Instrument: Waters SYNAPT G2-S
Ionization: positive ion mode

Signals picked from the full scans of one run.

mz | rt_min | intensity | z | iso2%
572.4701 | 12.92 | 6.9e2 | - | -
974.7424 | 12.92 | 6.2e2 | - | -
857.6736 | 12.92 | 6.1e2 | - | -
771.6419 | 12.92 | 5.7e2 | - | -
563.4612 | 12.92 | 5.7e2 | - | -
856.7823 | 12.92 | 5.4e2 | - | -
97.0753 | 12.92 | 3.8e2 | - | -
429.3713 | 12.96 | 6.4e2 | - | -
869.7200 | 12.96 | 5.5e2 | - | -
963.5956 | 12.96 | 5.5e2 | - | -
509.4516 | 12.96 | 4.7e2 | - | -
326.2124 | 12.96 | 4.3e2 | - | -
954.8291 | 12.96 | 4.1e2 | - | -
941.6807 | 12.96 | 3.7e2 | - | -
873.7263 | 12.99 | 5.3e2 | - | -
957.7269 | 12.99 | 4.3e2 | - | -
179.0912 | 12.99 | 3.9e2 | - | -
580.5320 | 12.99 | 3.8e2 | - | -
1017.6917 | 12.99 | 3.4e2 | - | -
965.7856 | 13.03 | 7.1e2 | - | -
387.2527 | 13.03 | 4.8e2 | - | -
758.6284 | 13.03 | 2.2e2 | - | -
307.2243 | 13.07 | 7.4e2 | - | -
610.1786 | 13.07 | 5.7e2 | 1 | -
1009.7028 | 13.07 | 3.7e2 | - | -
141.9815 | 13.10 | 3.4e2 | - | -
976.8077 | 13.10 | 2.9e2 | - | -
202.1067 | 13.16 | 7.3e2 | - | -
125.0808 | 13.16 | 4.7e2 | - | -
218.1376 | 13.16 | 4.5e2 | - | -
181.1424 | 13.16 | 3.6e2 | - | -
196.1539 | 13.19 | 5.0e2 | - | -
181.1063 | 13.19 | 3.4e2 | - | -
247.1643 | 13.19 | 3.3e2 | - | -
220.1538 | 13.19 | 3.2e2 | - | -
904.8100 | 13.23 | 5.1e2 | - | -
231.1323 | 13.23 | 4.7e2 | - | -
863.7777 | 13.23 | 4.6e2 | - | -
233.1492 | 13.23 | 3.8e2 | - | -
963.7540 | 13.23 | 3.4e2 | - | -
111.0780 | 13.27 | 5.2e2 | - | -
216.1219 | 13.27 | 4.1e2 | - | -
957.6660 | 13.27 | 4.0e2 | - | -
900.8544 | 13.27 | 3.8e2 | - | -
491.3678 | 13.27 | 3.6e2 | - | -
981.7702 | 13.27 | 3.6e2 | - | -
139.0968 | 13.27 | 3.4e2 | - | -
175.0957 | 13.30 | 7.4e2 | - | -
905.7833 | 13.30 | 6.4e2 | - | -
938.7066 | 13.30 | 6.3e2 | - | -
512.2816 | 13.30 | 5.7e2 | - | -
933.7188 | 13.30 | 5.6e2 | - | -
889.7914 | 13.30 | 5.5e2 | - | -
505.3143 | 13.30 | 5.5e2 | - | -
219.1332 | 13.30 | 4.8e2 | - | -
781.5481 | 13.30 | 4.5e2 | - | -
988.7199 | 13.30 | 4.5e2 | - | -
1001.7258 | 13.30 | 3.8e2 | - | -
797.6589 | 13.34 | 5.6e2 | - | -
916.7772 | 13.34 | 5.0e2 | - | -
191.1272 | 13.34 | 4.5e2 | - | -
804.5462 | 13.34 | 4.5e2 | - | -
641.5085 | 13.34 | 4.1e2 | - | -
877.7961 | 13.34 | 3.8e2 | - | -
770.6283 | 13.34 | 3.5e2 | - | -
731.4542 | 13.37 | 7.2e2 | - | -
889.7607 | 13.37 | 6.9e2 | 1 | -
951.7161 | 13.37 | 6.9e2 | - | -
620.5268 | 13.37 | 6.7e2 | - | -
970.7046 | 13.37 | 6.5e2 | - | -
916.7885 | 13.37 | 6.5e2 | - | -
757.6269 | 13.37 | 5.8e2 | - | -
867.7334 | 13.37 | 5.3e2 | - | -
945.7689 | 13.37 | 5.0e2 | - | -
615.5285 | 13.37 | 4.5e2 | - | -
899.6676 | 13.37 | 4.2e2 | - | -
796.6085 | 13.37 | 4.0e2 | - | -
193.1426 | 13.37 | 3.5e2 | - | -
600.5328 | 13.41 | 6.9e2 | - | -
780.5436 | 13.41 | 6.4e2 | - | -
796.5185 | 13.41 | 5.9e2 | - | -
749.4448 | 13.41 | 5.7e2 | - | -
893.6489 | 13.41 | 5.7e2 | - | -
918.8018 | 13.41 | 5.5e2 | - | -
743.6089 | 13.41 | 5.3e2 | - | -
629.5338 | 13.41 | 4.6e2 | - | -
978.8345 | 13.41 | 4.6e2 | - | -
977.7308 | 13.41 | 3.9e2 | - | -
605.4719 | 13.41 | 3.5e2 | - | -
946.7696 | 13.45 | 7.5e2 | - | -
928.7380 | 13.45 | 7.5e2 | - | -
995.7383 | 13.45 | 6.9e2 | 1 | 53
576.5342 | 13.45 | 6.9e2 | - | -
960.6918 | 13.45 | 6.4e2 | - | -
952.7019 | 13.45 | 6.2e2 | - | -
894.6492 | 13.45 | 6.2e2 | - | -
769.6281 | 13.45 | 6.1e2 | - | -
929.8022 | 13.45 | 6.1e2 | - | -
936.7904 | 13.45 | 6.0e2 | 1 | -
813.6859 | 13.45 | 5.9e2 | 1 | -
